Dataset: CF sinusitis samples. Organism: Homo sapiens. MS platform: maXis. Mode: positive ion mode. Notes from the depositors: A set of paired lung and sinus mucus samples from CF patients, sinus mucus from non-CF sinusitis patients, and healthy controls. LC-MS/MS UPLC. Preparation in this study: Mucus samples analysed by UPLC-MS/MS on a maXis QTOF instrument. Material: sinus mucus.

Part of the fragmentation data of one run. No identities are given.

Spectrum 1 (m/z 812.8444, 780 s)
- +++, above 25% of base peak: 150.1284, 226.9539, 270.9837, 608.8722, 472.9064
- ++, 5-25%: 200.9534, 336.9264, 469.9360, 158.9659, 401.9399, 404.9215, 151.1334, 634.7855, 207.9966

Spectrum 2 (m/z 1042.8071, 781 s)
- +++, above 25% of base peak: 226.9523, 430.9156, 702.8716, 566.8892, 634.8883, 158.9641, 498.9104
- ++, 5-25%: 770.8619, 362.9317, 282.0742, 227.9571, 905.7643, 1039.9191, 834.6885

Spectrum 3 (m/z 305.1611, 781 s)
- +++, above 25% of base peak: 212.2397, 305.1626, 123.0376, 91.0570, 137.0957, 236.9993, 303.1367
- ++, 5-25%: 277.1589, 162.0971

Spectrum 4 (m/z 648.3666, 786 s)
- +++, above 25% of base peak: 226.9508, 158.9651, 336.9305, 648.3690, 242.9264, 200.9533, 466.8721, 352.9051, 447.9181, 430.9329, 311.9339, 310.9179, 556.8395
- ++, 5-25%: 459.8960

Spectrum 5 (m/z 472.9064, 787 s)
- +++, above 25% of base peak: 200.9527, 226.9501, 406.7321
- ++, 5-25%: 216.9162, 269.1270, 174.9533, 265.9240, 344.1613, 158.9656, 198.9610, 438.7871, 185.0804, 209.1118, 406.2145

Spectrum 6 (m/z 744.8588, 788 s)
- +++, above 25% of base peak: 472.9046, 226.9534, 404.9164, 336.9289, 540.8918, 158.9632, 608.8809, 742.5712, 362.9277
- ++, 5-25%: 200.9539, 473.9109, 430.9149, 402.9400, 541.8936

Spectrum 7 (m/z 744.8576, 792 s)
- +++, above 25% of base peak: 200.9539, 226.9527, 336.9305, 404.9184, 184.0732, 742.5723, 158.9628, 362.9245
- ++, 5-25%: 683.5007, 337.9342, 472.9034, 538.5268, 236.9095, 718.8472

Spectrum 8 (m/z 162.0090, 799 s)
- +++, above 25% of base peak: 148.1132, 122.9515, 135.1057, 140.9618, 122.1037, 158.9710, 134.0945, 146.0872, 145.0755, 149.1206, 134.9510, 123.9488, 159.9756, 119.9664

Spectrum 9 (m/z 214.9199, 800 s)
- +++, above 25% of base peak: 158.9292, 201.9433, 191.9368, 130.9342, 200.9506, 164.9218, 162.9750, 132.9035, 92.9498, 152.9524, 180.9022, 118.9332, 194.9558, 182.9343

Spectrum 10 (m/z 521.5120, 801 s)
- +++, above 25% of base peak: 386.8681, 438.8538, 507.5178, 434.8149, 398.1603, 442.5094, 409.4659, 454.8226, 421.7959, 457.2536, 474.8770, 454.8636, 350.8944, 401.8182

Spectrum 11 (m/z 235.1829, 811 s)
- +++, above 25% of base peak: 164.9218, 200.9271, 201.8968, 116.9491, 156.9294, 112.9326, 166.9291, 231.9467, 142.9856, 213.9397, 147.0502, 204.9339, 172.9584, 152.9542

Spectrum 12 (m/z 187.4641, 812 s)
- +++, above 25% of base peak: 152.9534, 117.9599, 95.8647, 134.9787, 135.9585, 174.9822, 149.1208, 121.9705, 147.9372, 106.9041, 153.9716, 164.0311, 128.9413, 130.9513

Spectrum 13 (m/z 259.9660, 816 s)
- +++, above 25% of base peak: 218.9395, 236.9470, 200.9266, 254.9589, 198.9198
- ++, 5-25%: 255.9571, 219.9369, 198.8767, 199.9217, 237.9378, 182.9180, 202.9252, 123.9310, 222.9504

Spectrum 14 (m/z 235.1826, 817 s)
- +++, above 25% of base peak: 173.9334, 198.9329, 200.8914, 172.9767, 156.9194, 140.9603, 105.0704, 189.0353, 182.9052, 156.9737, 188.9013, 221.9278, 112.9252, 142.9308

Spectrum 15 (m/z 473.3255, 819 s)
- +++, above 25% of base peak: 473.3200, 200.0645, 388.8828, 316.1602, 427.8339, 399.0106, 417.3322, 326.3582, 348.9108, 404.8438, 324.3193, 406.8485, 357.3441, 375.8387

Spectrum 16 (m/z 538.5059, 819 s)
- +++, above 25% of base peak: 507.5042, 498.5001, 424.4937, 433.4796, 518.5091, 442.8025, 454.2498, 459.3389, 437.9912, 451.4971, 378.8580, 519.0377, 406.8123, 434.4871

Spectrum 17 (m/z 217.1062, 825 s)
- +++, above 25% of base peak: 200.0018, 97.0002, 155.9213, 128.9865, 194.9419, 198.9301, 168.9770, 202.9586, 171.9313, 124.9656, 134.9409, 130.9764, 151.9901, 161.9603

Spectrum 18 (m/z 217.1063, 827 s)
- +++, above 25% of base peak: 174.9691, 140.9598, 115.9783, 135.9446, 141.9572, 200.9545, 173.1207, 182.9369, 114.9838, 158.9689, 143.9462, 149.0115, 165.0369, 155.9213

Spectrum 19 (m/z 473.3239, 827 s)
- +++, above 25% of base peak: 473.3220, 202.0630, 268.1202, 334.8983, 335.1388, 216.9309, 358.2099, 261.9181, 368.8456, 281.8937, 312.9078
- ++, 5-25%: 413.2824, 424.3544, 346.3987

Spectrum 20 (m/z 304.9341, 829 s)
- +++, above 25% of base peak: 227.8846, 263.9066, 245.8961, 265.9077, 174.9348, 215.8877, 256.9496, 105.0031, 171.0323, 281.9305, 213.8815, 212.9366, 226.8886, 158.9678

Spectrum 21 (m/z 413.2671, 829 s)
- +++, above 25% of base peak: 352.8725, 334.8626, 370.8854, 332.8639, 294.9076, 292.9044, 274.8977, 350.8911, 371.9123, 388.9124, 310.9159, 276.8957, 351.9098, 270.8864

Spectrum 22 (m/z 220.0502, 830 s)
- +++, above 25% of base peak: 101.9494, 176.9822, 116.9370, 140.9607, 194.9085, 134.9412, 212.9540, 131.0903, 176.9384, 180.0066, 158.9177, 170.9620, 174.9427, 184.9505

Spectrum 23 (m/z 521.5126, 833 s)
- +++, above 25% of base peak: 507.5073, 498.4933, 489.4947, 411.3246, 407.2139, 480.9680, 501.8432, 372.8506, 414.5032, 493.0015, 480.4908, 439.7924, 174.0043, 395.4760

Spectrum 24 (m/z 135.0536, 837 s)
- +++, above 25% of base peak: 121.0873, 97.9579, 120.9428, 106.0683, 120.0835, 110.0214, 116.9345, 121.9429, 122.0967, 94.0611

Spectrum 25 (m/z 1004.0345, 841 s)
- +++, above 25% of base peak: 943.9926, 945.0075
- ++, 5-25%: 822.6519, 793.4615, 894.9556, 818.5699, 921.9962, 882.0590, 881.0427, 848.6261, 945.0674, 986.6393, 945.9965, 661.6901
